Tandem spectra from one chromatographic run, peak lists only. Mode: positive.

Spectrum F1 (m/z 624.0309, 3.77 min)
Product m/z|Height
622.028|100
540.004|11
477.987|5
558.014|4
393.969|3
624.032|2
475.992|2
455.985|2

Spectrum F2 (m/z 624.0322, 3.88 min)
Product m/z|Height
622.028|100
540.005|12
558.015|5
477.987|5
393.969|4
475.992|3
455.986|3
413.976|2

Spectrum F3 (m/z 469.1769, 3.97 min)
Product m/z|Height
469.175|100
133.064|57
319.113|27
181.024|22
175.015|15
223.093|15
293.102|12
467.161|10
309.107|10
354.146|10
195.098|10
422.163|9
337.192|9
311.117|8
388.138|8
200.066|8
244.077|8
345.148|8
320.105|7
369.408|7
197.136|7
239.124|7

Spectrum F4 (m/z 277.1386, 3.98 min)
Product m/z|Height
277.136|100
168.079|8
152.950|8
149.105|7
121.027|6
171.858|6
155.032|6
115.050|6
97.990|6
123.065|6
139.022|6
206.162|6
149.133|6
220.098|6
148.955|6
156.016|6
201.015|6
267.123|6
275.152|6
105.067|6
180.004|6
195.032|6

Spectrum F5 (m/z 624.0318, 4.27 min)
Product m/z|Height
622.028|100
540.004|12
477.988|5
558.014|4
393.970|4
475.991|3
455.986|3
624.032|2
415.970|2
413.976|2

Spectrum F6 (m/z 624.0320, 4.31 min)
Product m/z|Height
622.029|100
540.004|11
477.987|6
558.014|4
475.992|3
455.985|3
393.970|3
624.031|2

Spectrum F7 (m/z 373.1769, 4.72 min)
Product m/z|Height
175.014|100
215.092|22
213.031|17
231.076|17
317.115|16
133.067|16
207.036|15
147.114|14
135.077|14
176.015|13
317.149|13
355.950|12
261.050|12
149.078|12
297.996|12
198.082|12
197.083|11
171.081|10
138.988|10
301.181|10
288.985|10
161.071|10

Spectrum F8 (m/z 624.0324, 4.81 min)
Product m/z|Height
622.028|100
540.005|12
477.988|5
558.014|4
475.992|3
393.969|3
624.032|2
413.975|2
455.986|2
415.971|2

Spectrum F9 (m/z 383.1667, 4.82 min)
Product m/z|Height
175.015|100
331.129|42
137.059|26
275.068|21
136.935|13
227.047|13
164.079|12
231.074|11
225.046|11
181.025|9
135.082|9
195.106|8
133.066|8
213.995|8
372.133|8
183.002|8
255.000|8
322.313|8
216.029|8
169.077|8
189.921|8
182.102|7

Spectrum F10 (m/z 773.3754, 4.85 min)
Product m/z|Height
331.130|100
387.192|73
332.132|16
388.195|14
175.015|10
231.077|5
275.067|5
389.197|3
333.135|2

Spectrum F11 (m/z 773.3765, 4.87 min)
Product m/z|Height
331.130|100
387.191|66
388.194|20
332.132|16
275.065|11
231.075|11
175.016|10
133.065|3
437.194|3
333.134|3
579.719|2
193.026|2
560.127|2
353.135|2
147.121|2
515.604|2
371.324|2
332.093|2

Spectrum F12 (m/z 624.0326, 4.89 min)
Product m/z|Height
622.028|100
540.004|11
477.988|4
558.015|4
393.969|3
475.992|2
455.986|2
624.032|2

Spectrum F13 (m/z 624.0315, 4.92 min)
Product m/z|Height
622.028|100
540.004|13
477.987|5
558.015|3
393.969|3
624.031|3
475.990|2
455.986|2
413.976|2
331.952|2

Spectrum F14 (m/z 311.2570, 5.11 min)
Product m/z|Height
233.153|100
234.155|30
307.120|29
289.105|19
195.097|17
133.104|11
308.124|9
311.253|9
217.126|8
95.087|8
107.087|8
170.995|8
228.123|8
167.070|7
241.848|7
231.065|7
292.139|7
113.093|7
121.026|7
153.016|7
171.976|7
263.139|7

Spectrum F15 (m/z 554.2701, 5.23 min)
Product m/z|Height
157.049|100
297.168|81
225.110|35
213.110|32
144.040|31
420.173|31
199.100|19
123.118|18
185.079|18
184.070|18
186.089|18
171.069|17
376.188|17
268.163|16
103.041|16
298.175|16
172.073|15
472.099|15
214.117|15
158.054|14
220.168|14
246.021|14

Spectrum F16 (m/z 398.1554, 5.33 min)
Product m/z|Height
133.066|100
117.957|42
190.996|26
313.193|21
393.961|21
124.031|19
247.931|19
110.979|17
115.958|16
276.935|16
227.922|16
103.057|15
305.140|15
296.943|15
201.129|14
119.093|14
355.224|14
126.971|14
131.978|14
140.992|14
184.073|14
225.111|14

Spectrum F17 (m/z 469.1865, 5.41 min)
Product m/z|Height
469.187|100
149.134|14
412.253|11
184.075|9
280.100|9
355.254|9
109.919|9
146.095|9
321.211|9
179.140|8
251.170|8
285.125|8
372.190|8
337.129|8
239.065|8
258.065|8
281.079|8
290.040|8
430.680|8
274.048|8
257.051|7
281.179|7

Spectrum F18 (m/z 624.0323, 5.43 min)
Product m/z|Height
622.028|100
540.005|11
477.987|5
558.015|4
455.985|3
393.969|3
475.992|3
413.975|2
624.031|2

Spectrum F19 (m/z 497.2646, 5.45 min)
Product m/z|Height
337.272|100
473.195|91
457.230|46
164.007|33
455.186|31
337.202|22
120.965|22
474.197|22
184.073|20
338.276|15
210.967|10
359.253|10
192.958|10
319.192|10
195.004|10
109.100|9
263.235|8
161.131|8
123.115|7
338.202|7
456.186|7
377.262|6

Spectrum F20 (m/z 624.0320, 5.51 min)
Product m/z|Height
622.028|100
540.004|12
477.987|5
558.016|4
393.969|3
475.992|3
455.985|3
624.032|2
413.974|2
415.972|2

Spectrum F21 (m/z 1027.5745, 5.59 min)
Product m/z|Height
385.273|100
361.273|42
386.273|39
184.072|30
549.275|19
548.274|17
526.290|16
566.315|15
502.289|12
478.282|11
146.982|10
164.014|9
387.285|9
501.268|9
362.281|8
457.228|8
363.313|8
507.240|8
352.106|7
354.289|7
500.277|7
186.080|7

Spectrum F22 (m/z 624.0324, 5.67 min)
Product m/z|Height
622.029|100
540.005|12
477.989|5
558.016|4
475.992|3
393.970|3
624.033|2
455.987|2
415.970|2

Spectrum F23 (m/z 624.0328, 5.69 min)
Product m/z|Height
622.029|100
540.004|13
477.988|6
558.015|5
393.969|4
475.991|4
455.986|3
624.033|3
413.975|3

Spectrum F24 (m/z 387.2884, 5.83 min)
Product m/z|Height
175.014|100
315.135|96
371.196|23
231.076|21
259.072|19
316.135|15
176.017|9
345.211|8
193.026|7
260.082|6
372.201|6
232.085|5
187.014|5
317.141|5
213.966|5
114.096|5
346.211|4
249.083|4
377.938|4
155.953|4
230.078|4
192.951|4

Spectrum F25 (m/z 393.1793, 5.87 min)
Product m/z|Height
393.177|100
324.330|14
155.066|12
259.171|11
285.171|8
291.953|8
313.274|8
109.069|8
152.932|8
368.156|7
149.025|7
195.106|7
192.998|7
205.198|7
136.929|7
192.952|7
120.081|7
158.041|7
165.961|7
229.919|6
374.930|6
123.123|6

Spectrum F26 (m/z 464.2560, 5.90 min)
Product m/z|Height
308.330|100
330.313|25
309.334|17
348.319|8
331.314|7
123.116|6
344.305|5
464.255|5
109.099|4
307.071|4
392.290|3
366.290|3
366.327|3
198.222|3
367.287|3
165.977|3
270.150|3
277.153|3
348.097|3
139.096|3
308.290|3
340.936|3

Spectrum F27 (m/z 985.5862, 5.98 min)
Product m/z|Height
339.289|100
365.268|73
340.292|22
366.271|20
480.307|16
506.287|12
507.291|4
481.311|4
341.295|3

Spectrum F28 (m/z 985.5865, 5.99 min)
Product m/z|Height
339.288|100
365.267|74
340.291|22
366.272|18
480.306|14
506.285|9
481.309|5
507.293|4
367.274|3
308.291|3
482.311|2

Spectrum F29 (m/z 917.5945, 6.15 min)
Product m/z|Height
480.305|100
339.288|100
438.296|69
481.307|44
462.295|43
340.291|31
266.284|26
284.291|21
308.290|17
419.254|16
439.301|15
155.011|14
216.058|13
544.338|12
420.288|10
463.297|9
545.341|8
522.382|8
341.298|7
364.256|6
482.306|6
337.271|6

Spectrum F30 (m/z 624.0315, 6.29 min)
Product m/z|Height
622.028|100
540.005|12
477.988|6
475.992|3
393.969|3
558.015|3
455.985|3
624.032|3
413.975|2

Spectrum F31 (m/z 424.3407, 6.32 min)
Product m/z|Height
424.337|100
145.102|19
144.103|17
109.101|17
147.112|15
157.046|14
149.095|12
309.241|12
135.113|12
167.041|11
211.108|11
133.098|10
289.935|10
91.054|10
119.051|10
202.991|10
210.968|9
123.077|9
84.890|9
137.057|9
161.128|9
100.118|9

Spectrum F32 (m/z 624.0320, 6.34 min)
Product m/z|Height
622.029|100
540.005|13
477.987|5
558.014|4
475.992|3
393.969|3
624.034|2
455.986|2

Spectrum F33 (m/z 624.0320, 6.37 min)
Product m/z|Height
622.028|100
540.004|13
477.988|5
558.015|4
393.970|4
475.992|3
624.031|3
455.986|3
415.970|2
413.975|2

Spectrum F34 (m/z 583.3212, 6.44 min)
Product m/z|Height
155.009|100
184.071|48
341.304|43
246.089|30
342.308|21
249.302|20
157.013|19
263.103|19
97.102|18
241.141|18
413.970|18
145.103|18
257.089|18
177.118|17
512.247|17
581.478|17
292.180|17
581.368|17
347.237|16
409.284|16
218.129|16
119.090|16

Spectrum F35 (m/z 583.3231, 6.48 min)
Product m/z|Height
155.010|100
246.088|57
341.301|43
184.070|38
285.170|31
475.215|26
518.251|25
98.981|23
519.253|22
161.960|21
457.206|19
540.008|19
213.113|18
558.010|17
342.301|17
179.076|17
136.928|17
367.291|16
137.131|16
113.133|15
172.073|15
445.230|14

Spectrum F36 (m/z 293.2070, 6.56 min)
Product m/z|Height
161.095|100
136.933|31
175.113|30
105.068|23
115.964|23
235.168|22
118.923|20
163.012|18
117.959|17
203.105|17
291.228|15
146.069|12
264.152|12
134.099|11
210.965|11
93.066|11
96.066|10
228.979|10
179.974|10
162.100|10
277.075|10
205.001|10

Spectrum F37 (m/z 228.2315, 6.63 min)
Product m/z|Height
228.232|100
107.058|20
114.089|18
116.968|18
115.055|13
203.105|13
140.992|13
148.087|13
98.967|11
133.063|11
105.932|11
86.075|9
145.100|9
109.098|9
190.096|9
186.222|9
126.939|8
164.908|8
183.026|8
177.050|8
220.880|8
51.898|8

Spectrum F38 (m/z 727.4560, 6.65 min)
Product m/z|Height
727.457|100
184.072|7
312.954|3
177.112|3
187.080|3
156.078|3
342.317|3
646.707|3
246.192|3
487.854|2
117.072|2
724.454|2
260.120|2
297.224|2
97.100|2
230.154|2
263.248|2
350.902|2
438.200|2
543.119|2
574.476|2
245.958|2

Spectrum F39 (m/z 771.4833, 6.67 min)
Product m/z|Height
771.482|100
184.072|11
419.181|7
339.294|4
511.380|3
292.241|3
337.271|3
268.105|3
352.707|3
341.313|3
477.217|3
360.186|3
135.098|2
514.832|2
630.812|2
485.267|2
173.026|2
315.198|2
335.259|2
177.126|2
415.289|2
172.994|2

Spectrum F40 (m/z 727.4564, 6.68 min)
Product m/z|Height
727.457|100
184.072|12
419.171|4
175.097|4
86.101|3
289.194|3
339.295|3
395.397|3
676.792|3
405.172|2
456.165|2
227.133|2
345.084|2
360.178|2
435.172|2
605.548|2
421.126|2
684.847|2
121.067|2
388.949|2
622.016|2
477.065|2

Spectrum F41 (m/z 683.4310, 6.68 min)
Product m/z|Height
683.431|100
184.072|8
622.032|5
331.177|3
185.073|3
598.321|2
121.061|2
194.063|2
477.991|2
222.086|2
372.211|2
124.014|2
496.373|2
299.181|2
443.894|2
155.110|2
278.100|2
258.136|2
411.294|2
462.478|2
109.029|2
187.082|2

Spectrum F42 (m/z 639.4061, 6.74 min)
Product m/z|Height
639.406|100
184.074|10
553.295|2
341.302|2
186.089|2
477.218|1
137.059|1
369.167|1
489.792|1
579.183|1
217.985|1
602.012|1
119.090|1
163.017|1
325.270|1
504.345|1
123.042|1
185.945|1
417.155|1
478.312|1
557.199|1
584.698|1

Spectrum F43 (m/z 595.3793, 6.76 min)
Product m/z|Height
595.380|100
301.141|3
509.271|2
155.065|2
184.072|2
335.132|1
142.059|1
212.097|1
351.219|1
270.862|1
347.164|1
499.261|1
325.282|1
497.113|1
200.101|1
184.150|1
431.209|1
521.129|1
283.225|1
451.773|1
289.249|1
300.087|1

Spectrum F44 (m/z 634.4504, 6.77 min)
Product m/z|Height
184.072|100
291.231|53
247.204|48
133.085|42
335.258|21
177.111|19
617.419|19
165.093|16
618.430|13
292.233|13
335.123|13
147.078|12
248.208|11
265.163|11
273.222|11
289.253|11
121.064|10
209.116|9
634.455|9
477.227|9
211.133|8
403.238|8

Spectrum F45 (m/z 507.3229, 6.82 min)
Product m/z|Height
507.323|100
367.315|21
368.320|4
421.213|3
293.280|3
171.059|2
184.074|2
186.080|2
422.215|2
149.130|2
381.179|1
142.057|1
200.100|1
243.118|1
109.099|1
230.112|1
259.110|1
382.186|1
155.064|1
135.113|1
215.085|1
111.114|1

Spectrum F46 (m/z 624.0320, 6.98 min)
Product m/z|Height
622.028|100
540.005|11
477.987|5
558.014|4
393.969|3
475.993|3
455.986|3
413.976|2
624.031|2
351.959|2

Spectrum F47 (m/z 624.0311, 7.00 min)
Product m/z|Height
622.029|100
540.005|13
477.989|5
558.014|5
393.969|4
475.991|3
455.986|3
624.033|2
541.006|2
413.977|2

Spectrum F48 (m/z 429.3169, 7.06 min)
Product m/z|Height
429.318|100
119.092|8
265.048|8
257.169|8
267.155|8
107.085|8
184.071|8
95.046|7
277.129|7
404.120|7
137.047|7
283.115|6
324.315|6
172.953|6
241.975|6
264.181|6
427.305|6
139.077|6
262.948|6
129.053|6
175.069|6
170.115|6

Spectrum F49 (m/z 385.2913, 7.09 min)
Product m/z|Height
385.290|100
69.015|12
345.971|11
174.987|11
278.993|11
177.047|10
339.114|10
154.893|9
293.017|9
358.235|9
149.041|9
157.102|9
321.213|9
110.987|9
169.067|9
152.984|8
163.014|8
172.937|8
209.175|8
340.222|8
236.136|8
200.000|8

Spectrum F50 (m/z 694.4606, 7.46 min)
Product m/z|Height
184.072|100
694.459|12
321.243|11
185.077|9
259.085|7
456.547|7
158.068|7
207.036|7
317.036|7
393.061|7
151.075|6
549.056|6
261.002|6
125.001|6
354.875|6
223.128|6
413.893|6
289.252|6
329.400|6
411.270|6
516.141|6
137.062|6

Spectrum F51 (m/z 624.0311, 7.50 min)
Product m/z|Height
622.029|100
540.005|14
477.988|5
558.015|5
475.992|3
393.969|3
455.986|3
413.974|2
624.032|2
415.974|2

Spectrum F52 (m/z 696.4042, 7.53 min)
Product m/z|Height
511.398|100
512.401|38
171.101|26
125.096|19
184.073|17
227.130|15
245.137|13
258.131|13
240.121|10
395.308|8
189.114|7
135.077|7
354.295|7
95.087|6
267.273|6
513.403|6
478.350|6
342.301|6
440.972|5
140.031|5
309.129|5
513.443|5

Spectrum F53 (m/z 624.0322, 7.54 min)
Product m/z|Height
622.029|100
540.005|15
477.987|5
558.014|4
393.970|3
475.993|3
455.987|3
624.031|2

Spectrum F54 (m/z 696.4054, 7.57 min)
Product m/z|Height
511.397|100
512.404|57
184.075|36
515.360|20
245.133|17
171.099|16
207.995|16
354.310|16
189.114|16
365.160|14
249.252|13
341.311|12
339.297|12
97.098|12
225.157|12
568.077|12
355.175|11
126.094|11
237.151|11
288.961|11
149.100|11
495.134|11

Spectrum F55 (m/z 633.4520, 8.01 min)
Product m/z|Height
633.452|100
245.133|11
184.073|11
495.408|11
393.108|9
491.362|8
321.953|8
400.747|7
122.076|7
140.078|7
194.027|7
105.070|7
617.410|7
285.156|7
559.309|7
622.025|6
162.074|6
121.061|6
136.061|6
187.074|6
631.420|6
151.001|6

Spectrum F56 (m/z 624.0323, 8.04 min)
Product m/z|Height
622.028|100
540.004|11
477.987|4
558.015|4
393.968|3
475.991|2
455.986|2
331.952|2
415.971|2
624.031|2

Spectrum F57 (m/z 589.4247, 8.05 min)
Product m/z|Height
589.426|100
304.255|12
301.136|10
309.280|8
181.087|7
194.033|7
240.179|6
133.100|6
256.809|6
492.356|6
137.094|6
224.984|6
241.082|6
305.245|6
398.232|6
199.098|6
433.151|6
251.120|5
348.256|5
155.007|5
173.049|5
238.899|5

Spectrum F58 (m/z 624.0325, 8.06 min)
Product m/z|Height
622.029|100
540.005|13
477.989|6
558.015|5
393.969|4
475.991|3
415.970|3
624.032|3
455.985|2
413.976|2
331.953|2

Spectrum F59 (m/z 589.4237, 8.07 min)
Product m/z|Height
589.429|100
307.308|13
168.037|12
95.087|11
249.073|10
427.831|10
240.071|10
258.142|9
204.092|9
280.160|9
558.030|9
193.126|9
412.301|9
489.067|9
495.360|9
368.904|9
299.050|9
307.223|9
173.015|8
133.067|8
587.426|8
99.076|8

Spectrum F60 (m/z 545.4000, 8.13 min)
Product m/z|Height
545.400|100
184.068|11
205.090|8
536.004|7
531.472|7
161.096|7
187.071|7
193.079|7
334.096|7
148.116|7
341.035|7
476.936|6
141.094|6
414.257|6
221.989|6
318.886|6
249.105|6
207.010|6
261.037|6
111.096|6
398.133|6
449.145|6

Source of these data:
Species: Homo sapiens
MS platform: maXis
Sample: method: organic extract, maXis; material: gastrointestinal mucosal biopsy or stool
Title: Human dataset
